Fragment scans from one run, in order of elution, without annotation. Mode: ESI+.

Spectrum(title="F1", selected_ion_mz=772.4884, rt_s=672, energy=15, msms=[(331.9882, 13), (417.4097, 14), (472.6824, 14), (489.9808, 15), (508.8208, 16), (697.6181, 14), (707.5751, 16), (726.9587, 15), (728.4242, 13), (733.4606, 15), (741.0731, 21), (743.2927, 16), (753.8313, 14), (760.8683, 25), (761.8694, 17), (765.4166, 14), (770.8216, 15), (772.4816, 100)])

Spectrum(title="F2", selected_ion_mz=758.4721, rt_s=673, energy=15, msms=[(86.0959, 12), (184.0735, 100), (185.0773, 6), (351.2293, 3), (550.6765, 5), (653.4055, 4), (685.4415, 4), (688.2741, 3), (694.2300, 4), (743.8621, 5), (743.9631, 3), (747.7414, 5), (748.2907, 4), (749.4761, 5), (750.6419, 7), (751.5888, 5), (754.4673, 4), (758.4673, 15)])

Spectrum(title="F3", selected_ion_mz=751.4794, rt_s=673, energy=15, msms=[(177.1113, 44), (519.9910, 57), (547.0128, 58), (593.3500, 42), (642.6512, 64), (645.9896, 52), (711.8610, 60), (714.8992, 40), (716.4336, 54), (720.4593, 39), (728.0250, 58), (732.1500, 40), (736.7493, 48), (741.2660, 76), (743.4265, 64), (744.4219, 42), (749.8868, 95), (751.4706, 100)])

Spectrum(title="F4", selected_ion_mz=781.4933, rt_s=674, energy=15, msms=[(184.0687, 19), (184.0742, 62), (507.9981, 13), (560.5942, 17), (597.4781, 32), (597.4915, 15), (721.4778, 26), (728.2637, 13), (728.4481, 20), (747.0656, 17), (757.6335, 15), (766.2076, 14), (770.4858, 23), (773.2469, 16), (774.6326, 23), (778.5614, 14), (779.4794, 22), (781.4929, 100)])

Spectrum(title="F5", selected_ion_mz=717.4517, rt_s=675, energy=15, msms=[(89.0600, 30), (475.7869, 24), (477.9388, 19), (490.3006, 24), (589.0176, 20), (621.9760, 26), (682.4308, 24), (685.2415, 54), (685.6431, 21), (692.5875, 26), (692.7819, 22), (695.6146, 23), (706.0387, 24), (707.7066, 25), (709.6788, 22), (712.0444, 24), (715.0629, 20), (717.4515, 100)])

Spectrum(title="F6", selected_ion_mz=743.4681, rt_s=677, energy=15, msms=[(490.2991, 14), (513.9041, 15), (573.1187, 15), (594.8690, 22), (621.5293, 14), (639.3847, 25), (641.0714, 14), (665.9248, 19), (694.4350, 17), (714.7592, 14), (721.1187, 17), (729.4607, 14), (731.9563, 13), (732.0721, 25), (733.2802, 13), (735.0123, 14), (737.0046, 13), (743.4695, 100)])

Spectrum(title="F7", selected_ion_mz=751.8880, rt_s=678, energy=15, msms=[(193.1321, 62), (417.2437, 92), (466.1542, 61), (599.9922, 73), (683.0106, 72), (686.2222, 67), (688.9137, 83), (706.6419, 84), (727.2468, 73), (728.3493, 78), (728.9221, 62), (731.1068, 79), (734.7355, 76), (734.7610, 61), (735.4508, 68), (735.9572, 65), (743.1185, 100), (746.4747, 92)])

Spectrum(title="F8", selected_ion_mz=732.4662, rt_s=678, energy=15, msms=[(133.0866, 9), (605.0737, 11), (654.0459, 9), (675.7035, 11), (688.4174, 8), (690.0883, 9), (701.5935, 12), (707.4509, 9), (708.9957, 9), (711.0156, 9), (720.6651, 9), (721.1069, 12), (721.4576, 10), (721.6000, 10), (722.0345, 8), (723.6276, 11), (724.2550, 12), (732.4593, 100)])

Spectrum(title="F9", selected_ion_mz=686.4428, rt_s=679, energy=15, msms=[(89.0596, 69), (101.0656, 78), (365.2321, 90), (386.2533, 89), (401.7350, 78), (548.7423, 72), (554.7314, 82), (564.3239, 70), (594.5741, 71), (609.5696, 76), (641.4152, 65), (650.8986, 96), (666.4001, 70), (670.1190, 100), (673.8237, 93), (677.4113, 73), (680.4307, 73), (684.9154, 71)])

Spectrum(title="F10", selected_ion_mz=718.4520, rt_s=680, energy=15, msms=[(89.0597, 50), (466.4807, 36), (585.3455, 33), (637.2540, 39), (666.2764, 54), (672.7870, 80), (685.2797, 50), (692.1614, 37), (695.1048, 57), (696.7890, 38), (703.0538, 38), (706.2475, 83), (706.4507, 100), (707.1072, 61), (707.2704, 34), (709.2695, 34), (711.9548, 37), (718.4460, 51)])

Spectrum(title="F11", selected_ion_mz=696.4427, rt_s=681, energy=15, msms=[(455.0740, 43), (588.5744, 71), (606.5766, 56), (629.9829, 52), (636.6567, 59), (659.3973, 91), (666.0363, 66), (668.9825, 46), (682.4238, 50), (683.9594, 48), (684.5781, 44), (685.2278, 79), (685.2474, 100), (685.7051, 78), (687.4117, 70), (687.5889, 49), (694.6000, 79), (694.6747, 66)])

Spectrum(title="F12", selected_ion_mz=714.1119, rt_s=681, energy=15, msms=[(410.7389, 37), (524.9917, 43), (566.3590, 54), (580.6170, 72), (621.3716, 35), (645.3735, 36), (654.8560, 40), (699.4403, 34), (699.6099, 56), (700.0352, 47), (701.7805, 38), (701.9308, 38), (702.2682, 64), (703.4529, 36), (704.2656, 50), (704.5914, 34), (704.6187, 43), (714.1073, 100)])

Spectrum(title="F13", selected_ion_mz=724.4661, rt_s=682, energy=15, msms=[(89.0598, 87), (533.9208, 61), (542.4913, 61), (637.3779, 73), (645.0687, 59), (648.2159, 61), (656.0038, 63), (659.4094, 61), (675.3572, 58), (683.4235, 62), (686.7122, 96), (687.0964, 73), (697.6246, 77), (702.5834, 83), (705.5854, 94), (711.8343, 59), (717.1892, 66), (724.4669, 100)])

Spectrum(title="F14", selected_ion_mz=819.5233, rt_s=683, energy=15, msms=[(184.0745, 34), (484.2848, 28), (587.1415, 38), (739.6440, 34), (742.3060, 29), (747.9042, 26), (758.7231, 26), (785.0930, 40), (787.0532, 30), (787.3187, 33), (788.2879, 35), (801.0040, 33), (802.3095, 27), (808.3052, 33), (809.9218, 40), (811.6662, 35), (812.0134, 30), (819.5130, 100)])

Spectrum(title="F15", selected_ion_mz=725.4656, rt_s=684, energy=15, msms=[(147.1038, 60), (493.8013, 47), (526.5673, 54), (601.9459, 44), (666.4627, 46), (672.9792, 54), (675.0334, 48), (678.2714, 69), (696.9402, 68), (697.9423, 100), (704.7611, 45), (707.1658, 65), (711.8865, 50), (712.8423, 42), (715.1636, 57), (716.1085, 87), (720.6375, 54), (723.6610, 79)])

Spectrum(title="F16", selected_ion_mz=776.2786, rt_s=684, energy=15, msms=[(89.0599, 24), (464.7779, 24), (469.3052, 35), (626.9763, 16), (648.3644, 16), (726.1178, 17), (728.4344, 18), (734.1237, 17), (741.4670, 20), (741.6996, 16), (750.8514, 18), (753.1234, 30), (753.3092, 20), (755.6154, 23), (757.9621, 18), (761.6786, 26), (764.0924, 25), (776.2856, 100)])

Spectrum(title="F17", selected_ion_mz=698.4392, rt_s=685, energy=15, msms=[(440.9512, 46), (498.8515, 51), (539.3329, 53), (566.0955, 55), (619.7819, 73), (639.9991, 64), (642.3954, 61), (666.8535, 52), (673.7627, 48), (677.2489, 58), (677.5937, 48), (685.4320, 56), (687.4403, 45), (687.4517, 61), (687.5991, 46), (687.7636, 89), (696.9298, 60), (698.4388, 100)])

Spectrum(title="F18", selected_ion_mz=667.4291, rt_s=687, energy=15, msms=[(253.1605, 36), (399.2451, 33), (482.3841, 29), (490.3041, 31), (494.3067, 36), (578.6909, 29), (586.3606, 55), (611.3826, 35), (617.2704, 28), (623.8783, 31), (635.9969, 39), (641.8514, 29), (647.8967, 34), (651.8833, 28), (655.0818, 33), (657.3997, 28), (665.8586, 49), (667.4277, 100)])

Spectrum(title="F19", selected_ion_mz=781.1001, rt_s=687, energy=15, msms=[(184.0748, 39), (410.7452, 25), (449.1954, 26), (523.3266, 33), (575.4933, 24), (597.4816, 100), (708.6445, 23), (721.4803, 40), (738.4630, 22), (749.4488, 22), (752.6675, 32), (760.4880, 21), (765.3176, 30), (767.6657, 31), (769.6462, 22), (769.9783, 22), (770.1486, 25), (779.4882, 40)])

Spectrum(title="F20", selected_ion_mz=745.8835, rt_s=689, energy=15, msms=[(186.1232, 29), (578.4260, 27), (625.8865, 27), (665.9927, 56), (686.0439, 34), (698.0127, 50), (710.4183, 40), (715.4641, 40), (718.9447, 28), (724.4450, 50), (724.4984, 29), (728.8196, 36), (733.6263, 47), (734.1258, 28), (735.0752, 30), (735.6294, 31), (738.4590, 100), (738.5834, 32)])

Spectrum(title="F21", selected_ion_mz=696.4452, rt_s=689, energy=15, msms=[(193.1332, 62), (213.0568, 55), (408.4550, 60), (466.0919, 52), (476.8017, 61), (485.2901, 71), (538.6705, 64), (547.8363, 58), (568.7455, 69), (585.1939, 52), (626.7272, 68), (647.7301, 100), (665.0804, 54), (665.4091, 52), (675.2217, 60), (684.7604, 64), (685.0320, 52), (694.7854, 79)])

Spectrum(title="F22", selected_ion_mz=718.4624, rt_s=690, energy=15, msms=[(194.1222, 47), (536.3197, 37), (570.3410, 40), (576.0367, 41), (601.3722, 39), (658.8186, 38), (668.1669, 42), (669.6522, 45), (673.5747, 40), (685.5859, 39), (694.7717, 78), (702.1738, 37), (705.6420, 64), (706.4570, 38), (706.8646, 100), (709.7374, 74), (710.3957, 38), (716.4366, 47)])

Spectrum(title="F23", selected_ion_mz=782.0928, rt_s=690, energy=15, msms=[(184.0719, 50), (440.2538, 12), (489.5658, 12), (525.8337, 13), (582.1110, 12), (655.3879, 13), (722.4772, 12), (730.2523, 17), (741.8553, 14), (752.6769, 12), (755.4824, 17), (756.4737, 15), (761.5740, 12), (770.3323, 15), (770.6479, 18), (772.4885, 19), (775.4994, 11), (782.0981, 100)])

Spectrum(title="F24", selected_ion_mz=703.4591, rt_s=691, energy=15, msms=[(125.0000, 33), (184.0720, 100), (406.9270, 33), (536.3152, 31), (561.8629, 32), (566.3619, 39), (566.6964, 34), (576.9603, 34), (577.3651, 69), (606.8889, 35), (655.7454, 31), (667.9155, 32), (670.3940, 47), (677.0280, 34), (677.5812, 32), (680.5397, 36), (684.4579, 55), (692.1846, 43)])

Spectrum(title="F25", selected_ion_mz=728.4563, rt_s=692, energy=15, msms=[(251.1750, 24), (525.5262, 32), (555.3492, 24), (569.3270, 27), (570.3502, 23), (621.3768, 32), (643.5836, 29), (643.9049, 22), (680.8648, 28), (686.6002, 25), (689.5906, 25), (706.4481, 38), (713.4974, 33), (718.7656, 32), (720.6100, 24), (720.9661, 27), (728.4512, 100), (728.4654, 48)])

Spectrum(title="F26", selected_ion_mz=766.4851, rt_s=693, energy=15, msms=[(432.2594, 56), (465.3132, 56), (508.0748, 71), (534.3375, 75), (615.7695, 55), (634.5757, 60), (638.0881, 61), (678.5833, 58), (727.6483, 73), (734.8643, 57), (737.2032, 59), (738.6233, 100), (753.2814, 64), (753.7939, 72), (755.2676, 91), (755.4764, 77), (766.4766, 70), (766.4899, 58)])

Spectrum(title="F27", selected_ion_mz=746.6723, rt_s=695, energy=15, msms=[(248.1661, 28), (559.7622, 28), (631.3821, 27), (710.2576, 21), (717.4442, 20), (720.4426, 23), (721.1169, 25), (721.9654, 23), (722.0090, 17), (727.5941, 19), (732.5791, 23), (735.7828, 29), (736.2859, 28), (737.1800, 17), (738.5963, 24), (741.9493, 19), (742.7945, 18), (746.6752, 100)])

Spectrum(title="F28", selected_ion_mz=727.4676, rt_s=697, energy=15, msms=[(543.4969, 10), (601.3625, 9), (624.5875, 10), (635.5116, 11), (659.8808, 9), (682.1521, 18), (685.4319, 100), (686.4241, 37), (686.4445, 32), (687.4429, 9), (702.1638, 12), (709.0034, 10), (709.2990, 17), (711.9449, 12), (716.4475, 17), (717.2654, 9), (717.5889, 19), (725.2332, 11)])

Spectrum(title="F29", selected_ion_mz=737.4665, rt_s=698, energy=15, msms=[(431.0738, 27), (504.9777, 28), (558.6653, 32), (674.9226, 27), (676.6826, 26), (692.0300, 39), (693.4132, 26), (704.2740, 32), (706.7705, 28), (708.9335, 33), (726.0573, 46), (726.0726, 26), (726.4395, 53), (727.8774, 29), (728.4442, 29), (728.6081, 28), (731.9573, 46), (737.4624, 100)])

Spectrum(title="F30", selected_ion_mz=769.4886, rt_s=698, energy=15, msms=[(521.3013, 33), (566.9333, 39), (573.3583, 42), (584.3663, 41), (734.6741, 34), (735.4722, 39), (735.6606, 49), (739.0526, 35), (743.2890, 63), (748.1249, 36), (749.2247, 39), (755.0376, 35), (755.2801, 33), (755.4786, 51), (758.6796, 37), (759.0721, 52), (760.9901, 43), (769.4880, 100)])

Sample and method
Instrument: Waters SYNAPT G2-S
